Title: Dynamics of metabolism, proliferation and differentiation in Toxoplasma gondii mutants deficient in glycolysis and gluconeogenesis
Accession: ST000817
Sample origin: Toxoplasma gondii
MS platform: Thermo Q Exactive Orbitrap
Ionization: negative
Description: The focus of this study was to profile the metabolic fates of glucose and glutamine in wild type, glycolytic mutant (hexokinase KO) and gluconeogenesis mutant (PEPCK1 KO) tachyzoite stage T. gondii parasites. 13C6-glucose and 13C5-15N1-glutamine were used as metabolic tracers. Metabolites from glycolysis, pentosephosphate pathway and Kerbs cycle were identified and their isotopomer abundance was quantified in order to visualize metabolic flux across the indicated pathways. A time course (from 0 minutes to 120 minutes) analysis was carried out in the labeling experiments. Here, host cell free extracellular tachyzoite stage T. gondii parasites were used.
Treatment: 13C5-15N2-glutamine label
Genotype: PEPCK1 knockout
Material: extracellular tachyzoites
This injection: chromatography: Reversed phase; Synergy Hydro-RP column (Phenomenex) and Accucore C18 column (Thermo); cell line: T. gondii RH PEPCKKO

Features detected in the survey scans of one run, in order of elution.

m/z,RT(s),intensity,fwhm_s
304.908,55,1.7e5,1
232.922,55,1.6e5,5
275.906,55,1.4e5,3
306.908,56,9.2e4,3
122.951,56,7.0e4,3
362.881,56,7.0e4,1
138.920,56,6.4e4,2
195.810,56,3.4e5,2
164.934,56,3.1e5,3
259.816,56,2.8e5,2
199.804,56,2.3e5,2
219.845,56,2.1e5,2
209.833,56,2.0e5,2
221.842,56,1.6e5,2
365.884,56,1.1e5,3
305.909,56,8.9e4,3
161.849,56,8.6e4,2
256.822,56,6.8e4,1
201.801,56,6.6e4,2
294.886,56,6.5e4,2
265.851,56,3.2e5,2
157.862,56,2.6e5,2
267.848,56,2.2e5,2
178.948,56,2.1e5,4
159.859,56,1.9e5,2
176.825,56,1.3e5,2
176.959,56,1.3e5,3
210.940,56,1.1e5,3
460.879,56,1.1e5,2
278.915,56,1.0e5,3
424.838,56,8.2e4,2
392.897,56,7.2e4,2
210.949,56,6.8e4,2
450.844,56,6.8e4,2
424.851,56,6.4e4,2
332.915,56,6.3e4,2
294.879,57,3.1e5,3
246.959,57,2.6e5,3
548.852,57,2.3e5,2
294.893,57,1.7e5,2
187.873,57,1.4e5,2
252.901,57,1.3e5,2
178.864,57,1.2e5,2
444.905,57,1.1e5,2
408.863,57,1.1e5,2
376.919,57,1.0e5,1
360.940,57,1.0e5,1
490.899,57,9.2e4,2
620.857,57,8.2e4,1
236.930,57,7.1e4,3
141.867,57,6.8e4,3
152.943,57,6.1e4,3
434.871,57,3.2e5,2
516.897,57,3.1e5,2
388.936,57,2.2e5,2
616.839,57,1.8e5,2
392.887,57,1.8e5,2
120.954,57,1.6e5,3
180.861,57,1.5e5,2
506.875,57,1.3e5,2
266.924,57,1.3e5,2
254.898,57,1.2e5,2
292.929,57,1.1e5,2
574.863,57,1.0e5,2
522.852,57,1.0e5,2
305.927,57,9.3e4,2
176.951,57,8.6e4,3
636.834,57,7.9e4,1
500.920,57,7.8e4,1
502.918,57,7.6e4,1
564.827,57,7.5e4,2
618.860,57,6.6e4,1
387.940,57,3.0e5,2
600.863,57,2.3e5,2
289.949,57,2.0e5,2
227.904,57,1.8e5,2
122.893,57,1.3e5,2
584.885,57,1.1e5,2
229.901,57,1.1e5,2
590.840,57,1.0e5,2
189.870,57,9.9e4,2
556.890,57,9.3e4,2
219.862,57,9.0e4,2
308.906,57,7.8e4,3
632.816,57,6.9e4,2
428.928,57,6.2e4,2
136.871,57,2.5e5,2
502.858,57,2.1e5,3
134.874,57,2.0e5,2
237.933,57,1.9e5,1
227.894,57,1.9e5,2
454.927,57,1.9e5,2
503.017,57,1.6e5,1
346.895,57,1.5e5,3
518.994,57,1.4e5,1
175.968,57,1.3e5,3
426.931,57,1.1e5,1
684.826,57,7.5e4,1
138.868,57,7.1e4,2
572.867,57,7.0e4,1
182.858,57,6.7e4,2
124.884,57,6.1e4,3
622.856,58,3.0e5,2
244.964,58,2.7e5,2
570.846,58,2.0e5,1
287.084,58,2.0e5,2
522.914,58,1.8e5,2
114.987,58,1.7e5,3
571.005,58,1.7e5,1
303.062,58,1.7e5,2
173.030,58,1.6e5,3
276.954,58,1.6e5,2
586.982,58,1.5e5,1
668.849,58,1.4e5,1
330.926,58,1.3e5,3
414.882,58,1.1e5,1
652.872,58,9.9e4,2
736.837,58,9.5e4,2
512.892,58,9.3e4,1
330.917,58,9.2e4,2
700.964,58,8.8e4,1
768.949,58,7.9e4,1
528.869,58,7.5e4,1
485.030,58,7.3e4,1
417.043,58,6.6e4,1
243.956,58,6.6e4,1
239.930,58,6.4e4,2
752.815,58,6.3e4,1
331.001,58,6.1e4,2
606.879,58,2.4e5,2
218.934,58,1.9e5,2
382.935,58,1.1e5,2
638.833,58,1.1e5,2
590.902,58,1.1e5,1
290.021,58,9.6e4,1
314.947,58,6.8e4,3
576.863,58,3.2e5,1
690.844,58,1.7e5,1
371.050,58,1.6e5,2
674.866,58,1.6e5,1
439.037,58,1.6e5,1
291.028,58,1.3e5,2
758.832,58,1.1e5,2
706.820,58,1.0e5,1
456.862,58,8.1e4,1
300.910,58,8.0e4,2
482.869,58,7.7e4,1
336.028,58,6.8e4,1
810.841,58,6.4e4,1
351.072,58,3.5e5,2
327.066,58,3.5e5,1
644.850,58,2.9e5,2
612.896,58,2.9e5,1
259.078,58,2.9e5,2
355.072,58,2.8e5,2
696.861,58,2.6e5,1
423.060,58,1.9e5,2
712.838,58,1.8e5,2
420.900,58,1.5e5,3
764.847,58,1.5e5,1
491.047,58,1.5e5,1
336.941,58,1.4e5,2
682.979,58,1.4e5,2
531.028,58,1.3e5,1
404.929,58,1.3e5,2
134.046,58,1.3e5,1
182.045,58,1.2e5,2
507.025,58,1.2e5,1
628.056,58,1.2e5,2
463.041,58,1.1e5,1
395.053,58,1.1e5,2
565.048,58,1.0e5,2
559.034,58,1.0e5,1
547.005,58,1.0e5,2
268.954,58,9.9e4,1
832.836,58,9.2e4,1
742.854,58,9.1e4,1
608.977,58,8.0e4,2
592.837,58,7.9e4,2
752.973,58,7.8e4,1
744.950,58,6.6e4,2
848.811,58,6.2e4,1
422.897,58,6.0e4,2
171.026,59,1.6e5,3
599.016,59,1.4e5,1
667.004,59,1.2e5,1
614.992,59,1.1e5,2
722.958,59,9.7e4,2
472.917,59,9.0e4,1
479.018,59,7.8e4,2
820.962,59,6.9e4,2
246.936,59,6.4e4,1
411.030,59,6.2e4,1
634.891,59,3.6e5,2
623.022,59,3.5e5,2
394.891,59,3.4e5,2
377.067,59,3.3e5,2
718.854,59,3.2e5,2
367.049,59,2.9e5,2
445.054,59,2.8e5,2
706.985,59,2.8e5,2
530.867,59,2.7e5,2
598.855,59,2.6e5,1
702.878,59,2.3e5,2
786.842,59,2.1e5,1
758.995,59,1.9e5,2
462.880,59,1.9e5,2
513.042,59,1.8e5,2
326.904,59,1.6e5,2
734.829,59,1.6e5,1
826.984,59,1.5e5,1
581.029,59,1.4e5,1
770.866,59,1.4e5,2
854.830,59,1.2e5,1
780.824,59,1.1e5,1
802.816,59,1.1e5,1
290.037,59,9.8e4,2
575.012,59,9.6e4,1
772.959,59,8.8e4,1
790.944,59,8.7e4,2
894.971,59,8.5e4,1
638.999,59,3.5e5,2
724.872,59,3.4e5,1
254.916,59,3.2e5,2
728.977,59,3.2e5,2
848.978,59,3.1e5,1
660.990,59,3.0e5,2
796.965,59,3.0e5,1
740.847,59,2.8e5,1
222.049,59,2.8e5,3
691.009,59,2.4e5,2
186.929,59,2.3e5,3
842.959,59,2.2e5,2
864.950,59,2.1e5,1
774.973,59,2.1e5,2
769.121,59,2.0e5,1
916.966,59,1.9e5,1
666.842,59,1.9e5,1
792.860,59,1.9e5,1
322.904,59,1.8e5,2
837.110,59,1.7e5,1
905.097,59,1.6e5,1
910.946,59,1.6e5,1
932.940,59,1.5e5,1
552.859,59,1.2e5,2
858.931,59,1.2e5,2
649.016,59,1.1e5,1
357.041,59,1.1e5,2
501.173,59,1.1e5,1
688.833,59,1.1e5,1
620.844,59,1.0e5,1
978.934,59,1.0e5,1
390.892,59,1.0e5,2
484.871,59,9.9e4,2
812.938,59,9.7e4,2
676.964,59,9.5e4,2
348.893,59,8.9e4,5
569.160,59,8.8e4,1
750.967,59,8.8e4,1
984.952,59,8.4e4,1
818.954,59,7.7e4,1
416.883,59,7.7e4,2
989.058,59,7.6e4,1
328.986,59,7.4e4,1
701.134,59,3.6e5,2
300.049,59,1.8e5,3
556.874,59,1.5e5,3
164.946,59,1.4e5,3
488.888,59,1.4e5,2
572.852,59,1.3e5,2
196.946,59,1.1e5,2
714.844,59,1.1e5,1
640.839,59,1.0e5,2
157.011,59,1.0e5,3
259.022,59,9.2e4,2
782.830,59,7.7e4,2
578.869,60,2.8e5,2
702.975,60,2.8e5,1
526.855,60,2.1e5,1
356.035,60,2.0e5,3
770.961,60,1.8e5,1
646.857,60,1.7e5,1
444.891,60,1.7e5,2
512.879,60,1.7e5,1
704.971,60,1.5e5,1
504.864,60,1.4e5,2
424.023,60,1.4e5,2
594.843,60,1.4e5,1
662.830,60,1.2e5,1
906.935,60,9.9e4,1
838.948,60,9.5e4,1
371.097,60,6.6e4,2
634.987,60,3.0e5,2
458.868,60,2.9e5,2
368.889,60,2.2e5,2
568.997,60,1.9e5,2
354.909,60,1.8e5,3
436.876,60,1.6e5,3
636.984,60,1.4e5,2
650.961,60,1.4e5,1
691.106,60,1.3e5,1
460.865,60,1.2e5,2
636.828,60,1.0e5,1
370.886,60,8.0e4,2
558.968,60,3.3e5,2
376.903,60,3.3e5,2
514.987,60,3.1e5,2
500.853,60,2.7e5,1
582.973,60,2.5e5,1
254.926,60,2.1e5,2
502.850,60,1.9e5,1
692.946,60,1.6e5,1
324.890,60,1.6e5,2
322.913,60,1.6e5,2
682.917,60,1.4e5,1
570.838,60,1.2e5,1
640.933,60,1.1e5,1
367.038,60,9.5e4,2
380.873,60,6.7e4,1
231.063,61,3.4e5,2
422.837,61,3.3e5,3
284.924,61,3.3e5,3
434.862,61,3.1e5,2
390.881,61,2.9e5,2
623.119,61,2.9e5,3
346.006,61,2.8e5,3
624.959,61,2.7e5,2
232.944,61,2.6e5,2
614.930,61,2.5e5,2
557.128,61,2.4e5,3
492.821,61,2.4e5,2
490.824,61,2.4e5,2
218.934,61,2.3e5,3
616.927,61,2.3e5,2
300.902,61,2.3e5,2
626.956,61,2.3e5,1
222.915,61,2.2e5,11
244.897,61,2.2e5,3
448.839,61,2.2e5,2
440.807,61,2.1e5,2
232.915,61,2.1e5,2
572.945,61,2.1e5,2
342.883,61,2.0e5,2
232.897,61,2.0e5,3
516.826,61,1.8e5,2
344.880,61,1.8e5,1
413.994,61,1.8e5,2
508.795,61,1.7e5,2
274.896,61,1.6e5,2
516.984,61,1.6e5,2
550.937,61,1.6e5,3
560.809,61,1.6e5,2
300.884,61,1.6e5,2
684.915,61,1.6e5,2
450.836,61,1.6e5,2
632.901,61,1.5e5,2
312.884,61,1.5e5,2
426.831,61,1.5e5,1
259.120,61,1.5e5,3
256.903,61,1.4e5,1
550.780,61,1.4e5,2
574.942,61,1.4e5,2
506.798,61,1.3e5,2
244.888,61,1.3e5,1
207.999,61,1.3e5,2
518.824,61,1.3e5,1
576.783,61,1.3e5,1
625.116,61,1.2e5,2
426.848,61,1.2e5,1
548.783,61,1.2e5,1
492.979,61,1.1e5,1
409.030,61,9.9e4,2
120.954,61,9.8e4,2
477.018,61,8.8e4,1
262.930,61,8.7e4,2
700.888,61,8.4e4,1
290.903,61,7.3e4,1
380.852,61,3.0e5,2
504.958,61,2.7e5,3
166.923,61,2.4e5,2
382.849,61,2.4e5,2
358.843,61,1.6e5,3
276.893,61,1.5e5,2
403.965,61,1.5e5,5
448.996,61,1.5e5,2
674.885,61,1.4e5,3
480.796,61,1.4e5,2
290.874,61,1.3e5,1
131.081,61,1.2e5,6
566.754,61,1.2e5,1
405.962,61,1.2e5,2
471.953,61,1.1e5,2
334.040,61,8.7e4,3
156.894,61,8.3e4,2
233.060,61,7.4e4,2
314.861,61,3.3e5,3
606.899,61,2.1e5,2
506.955,61,1.9e5,3
280.016,61,1.9e5,2
227.010,61,1.7e5,3
